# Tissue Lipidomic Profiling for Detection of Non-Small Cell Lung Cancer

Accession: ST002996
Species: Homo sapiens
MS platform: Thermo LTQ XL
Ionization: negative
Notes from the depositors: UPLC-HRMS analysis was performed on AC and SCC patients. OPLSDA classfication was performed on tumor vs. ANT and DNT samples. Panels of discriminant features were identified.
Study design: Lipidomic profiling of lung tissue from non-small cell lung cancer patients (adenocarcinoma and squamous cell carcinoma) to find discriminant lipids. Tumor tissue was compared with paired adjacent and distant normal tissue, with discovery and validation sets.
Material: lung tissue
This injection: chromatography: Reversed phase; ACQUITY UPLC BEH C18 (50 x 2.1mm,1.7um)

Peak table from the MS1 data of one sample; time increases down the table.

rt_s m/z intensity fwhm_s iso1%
31 170.9464 5.3e5 10 -
33 187.0407 1.4e7 10 -
33 180.9717 6.7e6 12 -
33 186.0443 3.4e6 10 -
33 333.0934 1.7e6 10 -
33 181.0705 1.7e6 16 -
33 240.0092 1.6e6 12 -
33 203.0195 1.4e6 17 -
33 148.9786 1.3e6 10 -
33 565.3208 1.2e6 12 41
33 133.0126 1.0e6 14 -
33 367.1044 7.7e5 13 -
33 276.0765 7.3e5 11 -
33 205.0164 6.7e5 12 -
33 201.0565 6.7e5 10 -
33 129.0160 6.6e5 13 -
33 230.8990 6.5e5 13 -
33 218.1023 5.7e5 14 -
33 304.8318 5.7e5 10 -
33 285.9415 5.6e5 12 -
33 176.0083 5.5e5 17 -
33 180.0652 5.5e5 16 -
34 135.0298 1.4e7 14 7
34 224.9983 7.7e6 10 -
34 243.0614 6.6e6 16 11
34 145.0604 6.2e6 11 -
34 505.1845 4.4e6 11 28
34 146.9816 3.3e6 12 -
34 269.0871 2.8e6 10 -
34 225.9855 2.5e6 13 -
34 254.0250 2.5e6 10 -
34 277.0729 2.0e6 13 -
34 204.0034 1.7e6 17 -
34 164.0703 1.6e6 13 -
34 151.0247 1.6e6 12 -
34 201.0371 1.2e6 8 -
34 171.0625 1.2e6 8 -
34 238.9307 1.2e6 14 -
34 241.9596 1.1e6 16 -
34 191.9936 1.0e6 14 -
